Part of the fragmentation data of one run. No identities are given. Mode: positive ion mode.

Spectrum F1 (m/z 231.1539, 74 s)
72.049;100 73.052;5 86.065;19 98.992;4 100.940;3 105.039;5 116.045;5 124.994;4 127.010;4 132.079;8 136.967;10 136.994;3 154.978;9 156.058;3 159.004;4 160.995;6 170.990;3 172.990;6 188.995;8 207.006;4 225.019;5

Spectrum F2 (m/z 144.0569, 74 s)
84.013;5 84.929;6 86.030;5 89.011;7 91.025;25 103.029;7 105.016;5 115.027;58 116.031;11 117.031;53 118.046;6 123.990;5 127.028;15 128.028;11 129.025;14 131.032;4 142.041;26 144.057;100

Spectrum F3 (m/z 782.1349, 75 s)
144.057;100 145.061;13 161.086;21 162.089;5 622.032;17 623.031;3

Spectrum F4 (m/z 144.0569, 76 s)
60.954;2 65.006;2 72.048;2 77.007;6 81.006;2 84.015;4 84.050;3 84.927;3 84.998;2 89.008;8 90.018;4 91.025;27 92.031;5 95.020;4 98.070;2 103.026;7 105.017;4 105.969;2 111.995;4 115.028;78 116.031;18 117.033;39 118.040;9 126.020;3 127.028;20 128.026;9 129.029;6 141.030;2 142.042;19 144.057;100

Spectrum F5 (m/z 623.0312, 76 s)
289.930;4 331.943;6 351.953;5 393.963;15 413.969;8 415.966;9 455.984;13 457.982;4 475.990;16 477.985;28 540.004;71 541.004;9 558.016;24 623.032;100

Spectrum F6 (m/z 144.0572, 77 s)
62.989;1 72.905;2 77.008;3 84.013;2 86.032;1 89.009;6 90.017;6 91.025;23 92.028;5 98.066;2 99.016;2 103.026;5 105.015;3 111.993;2 113.004;3 115.028;64 116.034;20 117.032;53 118.036;8 126.020;2 127.028;11 128.026;7 129.029;7 142.041;15 144.057;100

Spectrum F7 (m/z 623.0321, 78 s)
289.931;4 331.943;9 351.950;6 393.964;12 413.972;9 415.966;9 455.982;14 457.978;4 475.989;16 477.985;26 540.004;74 541.008;9 558.015;21 559.015;4 623.032;100

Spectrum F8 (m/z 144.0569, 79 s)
65.008;3 77.006;4 84.930;4 86.030;2 89.010;5 90.017;7 91.025;27 92.028;4 95.019;3 103.026;9 105.020;2 115.027;71 116.032;14 117.032;39 118.036;9 126.021;3 127.029;18 128.032;11 129.031;8 141.030;2 142.042;17 144.056;100

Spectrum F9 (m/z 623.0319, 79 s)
289.932;6 331.944;8 351.951;7 393.963;15 413.971;10 415.967;11 455.981;13 457.980;4 475.989;13 477.986;32 540.004;76 541.008;9 558.016;25 623.032;100

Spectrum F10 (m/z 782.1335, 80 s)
144.057;100 145.061;10 161.085;21 162.090;5 622.029;18 623.034;3

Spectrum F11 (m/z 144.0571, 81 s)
86.029;3 90.017;6 91.025;30 92.029;4 103.025;4 104.024;4 105.016;3 113.003;4 115.027;69 115.980;2 116.034;12 117.032;47 118.038;8 123.992;3 127.028;16 128.026;3 129.029;7 140.964;4 142.042;7 142.065;2 144.057;100

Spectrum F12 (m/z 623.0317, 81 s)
289.931;6 331.943;7 351.952;4 393.963;14 413.969;8 415.966;9 455.982;14 457.979;5 475.989;16 477.986;27 540.004;75 541.008;10 558.016;23 623.031;100

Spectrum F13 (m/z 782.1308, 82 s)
144.057;100 145.060;11 161.085;18 162.087;4 622.031;15

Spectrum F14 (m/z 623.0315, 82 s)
289.931;6 331.943;11 351.951;8 353.944;4 373.956;4 393.962;18 413.971;10 415.967;10 455.982;16 457.976;4 475.989;17 477.985;28 540.003;86 541.005;8 558.014;26 559.018;5 623.032;100

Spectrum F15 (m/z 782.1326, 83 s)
134.980;3 144.056;100 145.062;8 159.045;2 161.086;20 162.090;3 622.029;20 623.030;4 644.009;3

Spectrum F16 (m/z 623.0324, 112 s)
289.930;5 331.943;7 351.950;4 353.945;4 393.962;16 395.959;3 413.970;10 415.965;7 455.982;15 457.979;4 475.989;16 477.986;26 540.003;74 541.007;9 558.016;21 623.032;100

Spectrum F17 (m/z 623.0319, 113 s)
289.930;5 331.943;5 351.951;5 393.963;17 413.970;9 415.966;11 455.982;14 457.976;4 475.989;13 477.985;29 478.984;4 540.004;76 541.005;10 558.015;24 623.032;100

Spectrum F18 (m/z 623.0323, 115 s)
289.930;5 331.943;7 351.951;5 353.946;5 393.962;11 413.971;8 415.968;7 455.981;13 457.978;4 475.991;15 477.985;27 540.004;73 541.008;10 558.015;21 623.031;100

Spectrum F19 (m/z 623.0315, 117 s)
289.931;4 291.925;4 329.947;4 331.943;7 351.949;4 353.947;4 393.963;16 413.969;9 415.964;9 455.984;14 457.975;5 475.989;15 477.984;27 540.003;79 541.005;9 558.016;22 623.031;100

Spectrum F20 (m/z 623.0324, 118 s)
289.931;5 290.916;4 329.947;4 331.945;9 351.952;8 353.946;5 393.964;16 413.970;13 415.968;10 455.985;17 457.975;4 475.988;19 477.986;36 540.004;76 541.007;9 558.014;27 623.032;100

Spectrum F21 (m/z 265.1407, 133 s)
72.049;51 84.927;7 93.042;3 103.026;4 107.020;4 120.055;100 121.056;10 131.027;3 144.969;8 149.039;4 164.981;3 166.064;22

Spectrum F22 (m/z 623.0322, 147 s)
289.930;5 290.916;4 329.946;4 331.944;8 351.952;6 353.945;5 373.956;4 393.962;15 413.970;10 415.966;9 455.982;14 475.991;15 477.986;28 478.984;4 540.005;72 541.007;8 558.014;23 623.032;100

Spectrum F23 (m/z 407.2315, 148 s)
86.067;17 96.018;7 98.067;3 120.054;5 126.032;4 128.087;4 132.077;5 140.086;4 164.085;53 165.088;4 194.098;14 196.113;24 200.110;5 203.006;4 210.094;14 212.110;37 213.114;5 214.124;5 230.122;100 231.125;8 233.154;4 240.114;5 245.172;6 258.122;10 277.173;6 295.120;5 305.180;4 316.934;4 323.185;84 324.186;8 325.201;6 335.185;6 337.195;7 353.199;15 354.200;4 371.207;27

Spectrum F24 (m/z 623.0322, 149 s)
269.925;4 289.931;5 290.915;4 291.923;4 331.944;9 351.951;5 393.963;17 413.970;13 415.965;11 455.982;15 475.989;18 477.984;32 540.004;83 541.007;10 558.016;28 623.031;100

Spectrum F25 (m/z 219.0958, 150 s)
105.041;4 115.028;5 117.030;12 118.039;6 120.052;5 130.039;22 130.976;5 131.038;5 132.019;15 132.056;55 142.041;27 148.990;4 158.060;4 159.070;32 160.054;100 161.059;10 163.066;4 175.066;4

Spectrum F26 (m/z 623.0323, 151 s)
269.923;4 289.932;8 331.943;10 351.949;7 353.947;5 393.965;21 395.956;4 413.970;11 415.965;13 455.984;13 457.978;4 475.989;16 477.985;27 540.003;85 541.005;11 558.016;24 623.032;100

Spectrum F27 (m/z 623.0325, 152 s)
269.922;4 287.936;4 289.931;5 291.925;4 331.944;8 333.941;4 351.951;6 393.964;17 413.969;11 415.965;12 455.982;17 457.978;7 475.989;17 477.986;30 478.983;4 540.003;77 541.005;8 558.015;24 623.031;100

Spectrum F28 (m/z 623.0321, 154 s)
269.922;4 289.931;6 291.929;4 311.934;4 331.944;11 351.950;6 373.955;4 393.963;17 413.969;12 415.966;10 455.982;16 457.978;6 475.989;20 477.985;31 540.003;84 541.009;10 558.014;31 623.032;100

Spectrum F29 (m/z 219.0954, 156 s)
115.028;4 118.038;5 130.042;5 132.019;19 132.055;21 142.041;14 159.069;12 160.053;100 161.057;11 177.082;8 201.084;2

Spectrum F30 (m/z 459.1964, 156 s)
86.066;7 120.057;4 136.050;9 241.078;100 242.084;22 243.085;8 255.127;17 337.199;3 434.160;4

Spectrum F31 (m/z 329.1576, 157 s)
72.049;4 86.065;10 118.063;5 152.003;4 161.075;4 185.143;9 194.073;4 197.060;5 245.087;4 269.122;100 270.122;12

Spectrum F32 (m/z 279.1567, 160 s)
69.037;9 86.066;100 87.068;4 117.044;2 119.060;2 120.054;55 121.057;5 131.024;3 146.038;2 149.035;3 166.065;10

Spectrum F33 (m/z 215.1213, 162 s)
67.021;4 81.038;5 83.055;4 91.025;14 93.041;12 95.056;9 107.056;2 108.053;4 109.074;25 110.069;4 111.052;3 117.044;4 119.059;9 126.103;5 136.087;11 137.072;22 154.100;100 155.103;9 172.111;8

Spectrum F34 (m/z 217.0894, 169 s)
83.018;46 88.994;3 99.015;9 101.032;18 105.042;3 111.017;60 112.022;3 113.033;21 127.050;17 137.035;5 148.990;2 155.047;100 156.051;10 170.131;2 173.060;46 174.065;4 217.089;12

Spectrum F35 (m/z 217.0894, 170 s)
70.034;2 83.019;39 95.056;5 99.016;8 101.032;24 111.016;79 112.019;5 113.032;24 127.050;19 129.030;7 130.982;2 137.037;6 139.085;3 148.989;3 155.047;100 156.053;8 157.050;3 161.035;2 173.058;29 174.064;5 217.089;8

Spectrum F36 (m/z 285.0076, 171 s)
65.005;3 92.020;69 93.024;5 108.017;100 109.021;10 110.033;10 129.992;15 131.987;2 155.989;73 156.993;3 157.986;2

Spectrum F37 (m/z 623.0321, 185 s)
125.966;4 269.922;4 289.930;5 331.943;12 351.950;7 393.961;19 413.971;10 415.965;13 455.983;15 457.977;5 475.990;19 477.985;35 540.004;86 541.005;9 558.016;26 623.031;100

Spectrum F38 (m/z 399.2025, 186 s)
72.048;2 79.024;2 86.068;3 97.066;2 98.033;2 140.045;3 143.002;3 147.092;2 159.095;3 171.044;3 205.099;2 209.030;4 209.063;2 209.101;3 211.076;91 212.078;10 227.042;9 228.047;3 229.071;11 245.054;18 246.056;2 247.081;6 259.090;2 263.063;12 282.156;2 324.160;4 325.164;5 337.152;4 338.167;3 339.171;3 355.160;2 356.194;11 381.174;2 383.154;5 397.210;5 399.201;100

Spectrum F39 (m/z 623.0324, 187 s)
289.930;4 331.943;8 351.951;4 393.963;15 395.958;4 413.972;11 415.967;9 455.982;15 475.989;18 477.985;31 478.984;5 540.004;80 541.007;8 558.015;27 623.032;100

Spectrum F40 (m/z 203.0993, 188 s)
115.027;4 117.043;11 143.049;13 144.057;100 145.060;7 155.037;5

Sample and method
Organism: Clitopilus hobsonii
Mass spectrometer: impact HD
Sample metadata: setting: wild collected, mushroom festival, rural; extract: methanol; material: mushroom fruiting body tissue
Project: Mount Pisgah Mushrooms 2019 Samples
Keywords: Mushrooms, Mount Pisgah
